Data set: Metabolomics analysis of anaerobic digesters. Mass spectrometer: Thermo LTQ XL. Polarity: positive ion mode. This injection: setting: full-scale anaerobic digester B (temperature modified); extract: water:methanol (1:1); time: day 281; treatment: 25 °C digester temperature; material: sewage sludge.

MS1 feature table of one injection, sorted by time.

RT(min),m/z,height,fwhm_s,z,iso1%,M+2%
7.92,286.123,1.3e4,13,-,-,-
7.92,330.336,8.2e3,7,-,-,-
7.93,79.989,3.4e5,4,-,-,-
7.93,60.044,3.3e5,7,-,-,-
7.93,140.001,8.3e4,23,-,-,-
7.93,88.112,3.7e4,11,-,-,-
7.93,300.289,2.3e4,6,-,-,-
7.93,178.125,1.9e4,6,-,-,-
7.93,368.751,1.8e4,8,-,-,-
7.93,358.287,1.5e4,5,-,-,-
7.93,362.210,1.4e4,28,-,-,-
7.95,160.108,2.5e4,5,-,-,-
7.95,369.254,1.7e4,6,-,-,-
7.95,225.134,1.2e4,15,-,-,-
7.95,232.190,1.1e4,24,-,-,-
7.95,281.116,9.9e3,14,-,-,-
7.95,164.097,8.9e3,17,-,-,-
7.96,153.090,1.2e4,30,-,-,-
7.98,412.228,1.2e4,13,-,-,-
7.98,81.044,1.1e4,26,-,-,-
7.98,164.124,8.9e3,10,-,-,-
7.99,265.154,3.5e4,13,-,-,-
8.01,390.765,2.9e4,5,2,41,-
8.01,380.300,2.8e4,6,2,44,-
8.01,286.107,1.5e4,10,-,-,-
8.01,313.121,9.3e3,11,-,-,-
8.02,60.044,3.6e5,11,-,-,-
8.02,401.261,6.0e4,10,2,34,-
8.02,192.141,5.2e4,8,-,-,-
8.02,411.726,1.7e4,16,-,-,-
8.02,784.490,1.1e4,16,-,-,-
8.02,289.112,1.1e4,34,-,-,-
8.04,334.274,2.1e4,11,-,-,-
8.04,267.170,1.8e4,4,-,-,-
8.04,165.107,1.6e4,10,-,-,-
8.04,164.121,1.1e4,15,-,-,-
8.04,500.379,9.0e3,4,-,-,-
8.05,180.138,5.3e4,5,-,-,-
8.05,302.305,1.1e4,30,-,-,-
8.05,387.246,9.9e3,15,-,-,-
8.05,151.096,9.0e3,11,-,-,-
8.07,453.343,7.1e4,11,2,53,-
8.07,402.313,3.2e4,6,-,-,-
8.07,412.779,2.7e4,8,2,41,-
8.07,254.157,9.0e3,7,-,-,-
8.08,472.316,1.2e5,8,2,56,-
8.08,164.079,1.6e4,28,-,-,-
8.08,404.791,9.6e3,6,-,-,-
8.10,121.064,2.9e4,4,-,-,-
8.10,429.306,1.7e4,13,-,-,-
8.10,334.179,1.0e4,6,-,-,-
8.11,138.091,8.2e4,5,-,-,-
8.11,178.122,2.0e4,23,-,-,-
8.11,281.149,1.4e4,15,-,-,-
8.11,66.148,8.9e3,115,-,-,-
8.13,423.274,7.1e4,8,2,35,-
8.13,263.142,6.9e4,16,-,-,-
8.13,200.139,3.8e4,19,-,-,-
8.13,433.739,2.3e4,13,2,45,-
8.13,464.333,1.2e4,5,-,-,-
8.13,401.276,1.1e4,7,-,-,-
8.14,295.165,5.0e4,5,-,-,-
8.14,424.326,4.1e4,7,2,45,-
8.14,434.792,2.7e4,8,2,52,-
8.14,267.134,2.3e4,11,-,-,-
8.14,366.202,1.8e4,30,-,-,-
8.14,142.086,1.7e4,18,-,-,-
8.14,167.110,1.1e4,25,-,-,-
8.14,419.276,9.1e3,11,-,-,-
8.14,449.796,8.3e3,7,-,-,-
8.16,192.141,5.3e4,11,-,-,-
8.16,212.086,1.6e4,37,-,-,-
8.16,83.060,1.2e4,27,-,-,-
8.17,376.321,7.3e4,7,1,26,-
8.17,118.086,5.3e4,46,-,-,-
8.17,109.076,2.2e4,16,-,-,-
8.17,164.099,2.0e4,22,-,-,-
8.17,309.181,1.9e4,4,-,-,-
8.17,100.112,1.8e4,15,-,-,-
8.17,286.107,1.8e4,16,-,-,-
8.19,288.117,2.1e4,11,-,-,-
8.19,177.101,1.5e4,7,-,-,-
8.19,81.988,1.3e4,13,-,-,-
8.19,445.301,1.1e4,19,-,-,-
8.19,393.213,9.7e3,18,-,-,-
8.19,458.297,9.3e3,13,-,-,-
8.20,446.339,3.1e4,8,2,49,-
8.20,456.804,2.3e4,10,2,58,-
8.20,164.125,9.4e3,18,-,-,-
8.22,445.790,2.4e4,14,-,-,-
8.22,409.259,2.3e4,17,-,-,-
8.22,59.059,1.9e4,12,-,-,-
8.22,441.306,1.4e4,10,-,-,-
8.22,146.099,1.2e4,43,-,-,-
8.22,199.180,1.0e4,36,-,-,-
8.23,253.085,1.4e4,19,-,-,-
8.23,400.254,1.4e4,8,-,-,-
8.23,287.178,1.4e4,21,-,-,-
8.23,471.810,9.3e3,9,-,-,-
8.23,304.165,8.1e3,6,-,-,-
8.25,60.044,3.4e5,4,-,-,-
8.25,165.109,2.4e5,5,-,-,-
8.25,455.752,3.0e4,4,-,-,-
8.25,268.097,3.0e4,16,-,-,-
8.25,142.086,1.0e4,4,-,-,-
8.25,104.992,8.0e3,5,-,-,-
8.26,333.042,1.0e5,24,-,-,-
8.26,445.288,5.2e4,13,-,-,-
8.26,316.223,5.0e4,13,-,-,-
8.26,468.352,2.7e4,4,2,32,-
8.26,478.817,2.3e4,8,2,67,-
8.26,431.272,2.0e4,17,-,-,-
8.26,477.765,1.7e4,14,-,-,-
8.26,449.216,1.4e4,30,-,-,-
8.26,326.065,1.4e4,8,-,-,-
8.26,502.372,1.0e4,7,-,-,-
8.26,370.332,8.2e3,7,-,-,-
8.28,202.180,3.9e4,10,-,-,-
8.28,467.301,3.6e4,14,-,-,-
8.28,409.761,1.3e4,17,-,-,-
8.28,164.122,1.2e4,26,-,-,-
8.28,335.037,9.8e3,5,-,-,-
8.29,165.109,2.6e5,4,1,5,-
8.29,237.123,6.2e4,9,1,12,-
8.29,346.233,2.6e4,17,-,-,-
8.29,266.157,1.8e4,63,-,-,-
8.29,97.076,1.2e4,30,-,-,-
8.29,101.073,1.1e4,9,-,-,-
8.29,483.357,1.0e4,8,-,-,-
8.31,60.044,3.5e5,5,-,-,-
8.31,350.068,5.0e4,30,-,-,-
8.31,192.141,4.2e4,7,-,-,-
8.31,330.238,4.0e4,13,-,-,-
8.31,500.830,3.6e4,5,2,32,-
8.31,490.365,2.8e4,7,-,-,-
8.31,249.126,2.2e4,12,-,-,-
8.31,431.274,1.7e4,10,-,-,-
8.31,478.267,1.5e4,12,-,-,-
8.31,493.823,1.4e4,6,-,-,-
8.32,81.987,2.0e4,22,-,-,-
8.32,415.291,1.7e4,30,-,-,-
8.32,467.802,1.5e4,19,-,-,-
8.32,263.139,9.1e3,14,-,-,-
8.32,479.276,8.2e3,37,-,-,-
8.34,178.125,2.7e4,16,-,-,-
8.34,188.070,2.4e4,12,-,-,-
8.34,164.049,2.1e4,57,-,-,-
8.34,330.264,1.9e4,8,-,-,-
8.34,370.997,1.5e4,19,-,-,-
8.34,334.045,9.2e3,22,-,-,-
8.34,342.238,9.0e3,12,-,-,-
8.34,334.160,8.5e3,13,-,-,-
8.35,205.097,1.4e5,8,1,10,-
8.35,164.171,2.1e4,63,-,-,-
8.35,350.207,1.6e4,14,-,-,-
8.35,83.060,9.7e3,24,-,-,-
8.35,463.749,8.2e3,4,-,-,-
8.35,193.143,8.2e3,10,-,-,-
8.37,146.093,1.5e4,4,-,-,-
8.37,431.774,9.8e3,21,-,-,-
8.37,164.123,8.6e3,15,-,-,-
8.38,60.044,3.5e5,6,-,-,-
8.38,325.072,2.5e4,29,-,-,-
8.38,512.378,1.8e4,5,-,-,-
8.38,326.066,1.7e4,24,-,-,-
8.38,522.843,1.5e4,13,-,-,-
8.38,150.094,1.3e4,16,-,-,-
8.38,441.737,1.0e4,23,-,-,-
8.38,95.060,9.2e3,8,-,-,-
8.38,151.096,8.3e3,12,-,-,-
8.40,289.112,1.1e4,25,-,-,-
8.41,120.080,3.9e4,9,-,-,-
8.41,499.778,1.7e4,13,-,-,-
8.41,359.228,1.5e4,11,-,-,-
8.41,335.037,9.4e3,13,-,-,-
8.41,609.175,8.6e3,13,-,-,-
8.43,192.141,4.5e4,7,-,-,-
8.43,146.094,1.9e4,18,-,-,-
8.43,126.127,1.7e4,6,-,-,-
8.43,109.076,1.7e4,12,-,-,-
8.43,164.100,1.6e4,28,-,-,-
8.43,444.280,1.2e4,8,-,-,-
8.44,489.313,4.1e4,16,2,58,-
8.44,544.856,1.7e4,9,2,69,-
8.44,286.101,9.4e3,13,-,-,-
8.44,372.347,9.0e3,10,-,-,-
8.44,309.098,8.6e3,21,-,-,-
8.46,165.109,2.2e5,14,1,4,-
8.46,286.119,2.8e4,6,-,-,-
8.46,453.285,2.6e4,9,-,-,-
8.46,142.122,1.5e4,9,-,-,-
8.46,286.128,1.1e4,6,-,-,-
8.46,104.992,1.0e4,25,-,-,-
8.46,151.097,9.1e3,4,-,-,-
8.47,320.258,5.8e4,7,1,19,-
8.47,475.298,1.8e4,20,-,-,-
8.47,306.263,1.1e4,41,-,-,-
8.48,500.280,9.3e3,10,-,-,-
8.50,60.044,3.4e5,11,-,-,-
8.50,235.074,4.2e4,53,-,-,-
8.50,146.093,2.1e4,5,-,-,-
8.50,114.091,2.0e4,6,-,-,-
8.50,521.791,1.7e4,16,-,-,-
8.50,281.149,1.4e4,14,-,-,-
8.50,104.070,1.4e4,6,-,-,-
8.50,453.786,1.1e4,8,-,-,-
8.51,325.072,1.8e4,8,-,-,-
8.51,350.174,8.5e3,13,-,-,-
8.53,348.289,1.4e5,7,1,20,-
8.53,401.275,1.7e4,16,-,-,-
8.53,463.750,1.1e4,13,-,-,-
8.53,407.228,1.0e4,20,-,-,-
8.54,286.106,2.4e4,10,-,-,-
8.54,336.191,1.6e4,18,-,-,-
8.54,556.405,1.4e4,11,-,-,-
8.54,435.249,9.5e3,7,-,-,-
8.56,511.326,3.4e4,18,2,47,-
8.56,475.800,1.1e4,21,-,-,-
8.57,497.813,1.7e4,18,-,-,-
8.57,288.117,1.4e4,22,-,-,-
8.57,485.763,1.3e4,15,-,-,-
8.57,431.286,1.2e4,29,-,-,-
8.57,544.307,1.1e4,13,-,-,-
8.57,208.990,1.0e4,21,-,-,-
8.57,286.098,9.2e3,27,-,-,-
8.59,120.966,1.5e4,13,-,-,-
8.59,532.254,1.1e4,5,-,-,-
8.59,109.076,9.4e3,10,-,-,-
8.59,354.179,8.4e3,4,-,-,-
8.60,325.072,1.7e4,4,-,-,-
8.60,229.154,1.6e4,17,-,-,-
8.60,317.226,1.1e4,9,-,-,-
8.60,566.868,1.0e4,9,-,-,-
8.60,534.391,8.4e3,7,-,-,-
8.62,497.311,2.1e4,15,-,-,-
8.62,143.048,1.9e4,15,-,-,-
8.62,427.291,8.7e3,7,-,-,-
8.62,303.031,8.6e3,10,-,-,-
8.63,302.207,6.7e4,13,-,-,-
8.63,126.021,5.2e4,22,-,-,-
8.63,533.339,2.9e4,9,2,54,-
8.63,165.965,2.0e4,40,-,-,-
8.63,223.107,2.0e4,6,-,-,-
8.63,330.042,1.8e4,21,-,-,-
8.63,411.322,1.4e4,7,-,-,-
8.63,267.172,1.0e4,11,-,-,-
8.65,286.107,2.5e4,7,-,-,-
8.65,223.108,1.3e4,10,-,-,-
8.66,325.072,2.3e4,6,-,-,-
8.66,543.804,2.1e4,18,-,-,-
8.66,130.097,1.6e4,12,-,-,-
8.66,107.055,8.3e3,22,-,-,-
8.68,165.116,9.4e3,6,-,-,-
8.69,326.066,2.0e4,30,-,-,-
8.69,286.099,1.1e4,5,-,-,-
8.71,112.895,1.1e4,5,-,-,-
8.72,60.044,3.1e5,4,-,-,-
8.72,364.284,1.8e4,13,-,-,-
8.72,213.160,1.0e4,13,-,-,-
8.74,86.096,2.9e5,15,1,3,-
8.74,316.223,5.6e4,15,-,-,-
8.74,318.202,2.4e4,26,-,-,-
8.74,566.319,1.1e4,8,-,-,-
8.74,391.284,1.0e4,58,-,-,-
8.75,332.218,4.2e4,34,-,-,-
8.75,81.988,2.6e4,14,-,-,-
8.75,114.091,1.1e4,5,-,-,-
8.75,286.128,1.0e4,13,-,-,-
8.75,340.163,9.7e3,11,-,-,-
8.75,59.053,9.0e3,6,-,-,-
8.77,387.260,1.4e4,28,-,-,-
8.77,345.213,1.2e4,20,-,-,-
8.78,555.353,2.9e4,10,-,-,-
8.78,153.032,2.7e4,20,-,-,-
8.78,288.117,2.2e4,23,-,-,-
8.78,187.036,2.0e4,6,-,-,-
8.78,164.117,1.4e4,9,-,-,-
8.78,398.002,1.1e4,13,-,-,-
8.78,334.179,8.8e3,23,-,-,-
8.78,146.099,8.0e3,22,-,-,-
8.80,117.113,1.2e5,4,-,-,-
8.80,164.107,5.2e4,14,-,-,-
8.80,60.055,4.7e4,8,-,-,-
8.80,130.108,3.3e4,6,-,-,-
8.80,120.966,2.7e4,22,-,-,-
8.80,155.087,2.4e4,4,-,-,-
8.80,565.818,1.9e4,11,-,-,-
8.80,519.324,1.8e4,13,2,48,-
8.80,587.830,1.8e4,11,-,-,-
8.80,164.080,1.4e4,28,-,-,-
8.80,164.140,1.4e4,29,-,-,-
8.80,345.170,1.2e4,44,-,-,-
8.80,228.081,1.0e4,21,-,-,-
8.80,124.087,1.0e4,43,-,-,-
8.81,268.097,2.7e4,20,-,-,-
8.81,576.282,8.7e3,8,-,-,-
8.83,555.854,1.5e4,10,-,-,-
8.83,289.113,1.2e4,5,-,-,-
8.84,577.366,2.1e4,13,-,-,-
8.84,294.144,1.5e4,11,-,-,-
8.84,129.102,1.1e4,20,-,-,-
8.84,609.177,9.6e3,10,-,-,-
8.84,99.091,9.3e3,5,-,-,-
8.86,237.123,2.9e4,10,-,-,-
8.86,167.963,1.3e4,17,-,-,-
8.86,104.992,1.1e4,18,-,-,-
8.86,599.881,1.0e4,22,-,-,-
8.86,472.312,9.1e3,6,-,-,-
8.86,59.053,9.1e3,9,-,-,-
8.87,60.044,3.5e5,4,-,-,-
8.87,217.154,1.0e5,10,1,11,-
8.87,286.120,2.4e4,34,-,-,-
8.87,326.068,1.8e4,8,-,-,-
8.87,131.162,8.4e3,18,-,-,-
8.87,105.042,8.3e3,13,-,-,-
8.89,373.244,2.7e4,23,1,24,-
8.89,541.337,1.5e4,24,-,-,-
8.89,342.238,1.5e4,19,-,-,-
8.89,455.347,1.4e4,53,-,-,-
8.89,419.276,9.5e3,6,-,-,-
8.89,199.180,8.9e3,26,-,-,-
8.89,138.938,8.0e3,8,-,-,-
8.90,183.047,1.3e4,35,-,-,-
8.90,577.868,1.1e4,23,-,-,-
8.92,163.968,3.0e4,60,-,-,-
8.92,253.118,1.4e4,19,-,-,-
8.92,96.921,1.1e4,8,-,-,-
8.92,429.270,9.1e3,15,-,-,-
8.93,124.095,1.4e4,7,-,-,-
8.95,286.106,2.3e4,30,-,-,-
8.95,390.300,2.2e4,12,-,-,-
8.95,132.106,8.9e3,12,-,-,-
8.96,139.050,3.4e4,20,-,-,-
8.96,286.099,8.9e3,18,-,-,-
8.98,118.086,3.1e4,13,-,-,-
8.98,126.022,1.2e4,11,-,-,-
8.98,208.990,9.9e3,34,-,-,-
8.99,294.118,1.0e4,17,-,-,-
9.01,140.001,1.5e5,58,-,-,-
9.01,392.315,3.6e4,11,1,25,-
9.01,413.275,1.3e4,22,-,-,-
9.01,609.844,1.3e4,18,-,-,-
9.01,345.169,1.1e4,9,-,-,-
9.01,195.043,9.8e3,30,-,-,-
9.02,60.044,3.7e5,10,-,-,-
9.02,182.081,2.5e5,9,1,6,-
9.02,204.995,2.9e4,56,-,-,-
9.02,599.379,1.7e4,13,-,-,-
9.02,251.106,1.3e4,13,-,-,-
9.02,286.130,1.1e4,7,-,-,-
9.02,241.049,1.1e4,21,-,-,-
9.02,150.094,9.6e3,6,-,-,-
9.02,77.071,8.1e3,19,-,-,-
9.04,268.103,2.5e4,28,-,-,-
9.04,204.141,2.0e4,49,-,-,-
9.04,403.255,1.8e4,14,-,-,-
9.04,621.393,1.7e4,14,2,77,-
9.04,206.992,1.5e4,35,-,-,-
9.04,165.054,1.2e4,8,-,-,-
9.04,563.350,1.1e4,22,-,-,-
9.04,303.210,9.9e3,36,-,-,-
9.04,502.374,8.8e3,6,-,-,-
9.04,306.263,8.0e3,4,-,-,-
9.05,233.149,1.7e5,8,1,11,-
9.05,192.141,6.1e4,39,-,-,-
9.05,325.073,3.1e4,25,-,-,-
9.05,213.123,1.2e4,5,-,-,-
9.05,411.321,1.1e4,12,-,-,-
9.05,340.163,8.3e3,14,-,-,-
9.07,116.081,1.1e4,6,-,-,-
9.08,153.089,4.8e4,17,-,-,-
9.08,199.039,3.3e4,53,-,-,-
9.08,60.057,1.4e4,13,-,-,-
9.08,215.139,1.4e4,14,-,-,-
9.08,162.148,1.2e4,8,-,-,-
9.08,389.239,1.0e4,49,-,-,-
9.08,81.044,8.2e3,48,-,-,-
9.10,150.058,2.0e5,12,1,4,-
9.11,419.249,8.6e3,7,-,-,-
9.13,60.044,2.9e5,5,-,-,-
9.13,286.098,1.1e4,6,-,-,-
9.13,221.095,1.1e4,13,-,-,-
9.14,114.091,1.0e4,13,-,-,-
9.14,370.997,9.6e3,6,-,-,-
9.14,632.359,9.2e3,8,-,-,-
9.16,64.015,2.6e5,56,-,-,-
9.16,114.091,1.5e4,59,-,-,-
9.16,269.098,8.3e3,26,-,-,-
9.17,128.107,8.8e3,11,-,-,-
9.19,165.109,8.3e4,7,-,-,-
9.19,288.191,3.0e4,25,-,-,-
9.19,336.253,2.8e4,9,1,32,-
9.19,304.186,2.1e4,13,-,-,-
9.19,319.136,2.0e4,13,-,-,-
9.19,286.127,9.7e3,21,-,-,-
9.19,133.031,9.6e3,15,-,-,-
9.20,325.072,4.2e4,11,-,-,-
9.20,164.106,3.7e4,21,-,-,-
9.20,335.110,1.9e4,13,-,-,-
9.20,98.975,1.4e4,37,-,-,-
